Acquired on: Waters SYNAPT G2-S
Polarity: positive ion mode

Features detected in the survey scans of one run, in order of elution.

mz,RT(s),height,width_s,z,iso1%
724.5121,1172,4.3e2,71,-,-
287.7785,1172,4.2e2,111,-,-
590.4183,1172,4.2e2,61,-,-
355.2852,1172,4.1e2,37,-,-
829.6613,1176,4.5e2,78,-,-
233.1621,1176,4.5e2,54,-,-
509.3589,1176,4.2e2,91,-,-
490.0563,1179,5.8e2,64,-,-
166.1337,1179,5.6e2,57,-,-
236.1650,1179,5.1e2,24,-,-
432.0840,1179,4.2e2,45,-,-
324.2302,1179,3.9e2,32,-,-
168.1123,1179,3.8e2,29,-,-
379.1928,1184,6.4e2,181,-,-
793.6728,1184,5.7e2,32,-,-
634.4474,1184,4.5e2,74,-,-
344.2966,1184,4.1e2,37,-,-
774.5865,1184,3.3e2,29,-,-
388.2523,1188,6.8e2,73,-,-
246.7838,1188,6.4e2,218,-,-
841.6636,1188,6.2e2,66,-,-
468.3879,1188,5.5e2,115,-,-
669.6212,1188,5.2e2,32,-,-
291.9926,1188,4.2e2,95,-,-
783.1503,1188,4.1e2,20,-,-
272.2582,1188,4.1e2,42,-,-
308.2315,1192,5.6e2,118,-,-
188.1283,1192,5.3e2,86,-,-
252.2080,1192,5.1e2,29,-,-
357.0117,1192,4.7e2,32,-,-
179.1541,1192,4.2e2,41,-,-
658.5084,1192,4.2e2,78,-,-
688.5150,1192,4.0e2,61,-,-
181.1574,1192,3.6e2,32,-,-
164.1073,1192,3.3e2,61,-,-
632.1123,1196,5.5e2,111,-,-
784.4882,1196,5.1e2,64,-,-
615.1779,1196,4.5e2,71,-,-
265.0197,1196,4.1e2,86,-,-
193.1696,1201,6.2e2,287,-,-
395.1656,1201,6.0e2,123,-,-
810.7529,1201,5.8e2,106,-,-
400.2526,1201,4.4e2,53,-,-
347.7354,1201,4.4e2,17,-,-
278.1072,1201,3.5e2,82,-,-
349.3292,1204,6.2e2,201,-,-
472.5745,1204,4.9e2,53,-,-
372.0634,1204,4.5e2,24,-,-
662.4263,1204,3.1e2,45,-,-
153.0908,1208,6.2e2,169,-,-
281.0986,1208,5.0e2,37,-,-
567.3247,1208,5.0e2,29,-,-
340.3928,1208,4.7e2,159,-,-
495.5987,1208,4.6e2,106,-,-
345.7382,1208,3.4e2,42,-,-
413.2645,1213,6.1e2,118,-,-
649.4204,1213,5.9e2,94,-,-
246.1817,1213,5.5e2,49,-,-
577.1231,1213,5.1e2,52,-,-
479.6255,1213,4.7e2,29,-,-
323.1301,1213,3.8e2,42,-,-
325.3280,1216,5.7e2,106,-,-
304.7421,1216,5.3e2,98,-,-
244.7866,1216,5.0e2,177,-,-
717.3659,1216,4.7e2,45,-,-
166.1333,1216,4.6e2,37,-,-
481.6220,1216,4.0e2,34,-,-
438.6296,1216,3.8e2,37,-,-
423.2185,1221,5.3e2,57,-,-
454.2121,1221,5.0e2,41,-,-
590.4225,1221,4.5e2,37,-,-
436.6309,1221,4.0e2,17,-,-
816.6361,1221,3.9e2,54,-,-
266.1933,1221,3.7e2,45,-,-
605.4007,1221,3.7e2,24,-,-
849.7693,1221,3.5e2,37,-,-
102.0917,1225,7.0e2,49,-,-
272.2577,1225,6.1e2,62,-,-
310.2206,1225,3.7e2,37,-,-
256.2626,1225,3.6e2,29,-,-
556.4359,1225,3.5e2,32,-,-
761.3930,1230,5.7e2,98,-,-
566.6195,1230,4.5e2,41,-,-
808.7300,1230,4.1e2,66,-,-
752.6352,1233,5.9e2,172,-,-
264.1963,1233,4.1e2,42,-,-
354.2810,1233,3.9e2,37,-,-
460.4764,1233,3.5e2,49,-,-
158.1539,1233,3.2e2,29,-,-
503.3316,1237,5.6e2,83,-,-
345.1662,1237,5.3e2,86,-,-
789.6126,1237,4.9e2,29,-,-
764.2123,1237,4.5e2,24,-,-
849.4427,1237,4.0e2,41,-,-
577.5164,1237,3.9e2,61,-,-
584.4682,1237,3.3e2,49,-,-
577.3634,1241,6.6e2,66,-,-
454.2141,1241,5.5e2,37,-,-
517.3402,1241,5.1e2,29,-,-
489.3209,1241,5.1e2,25,-,-
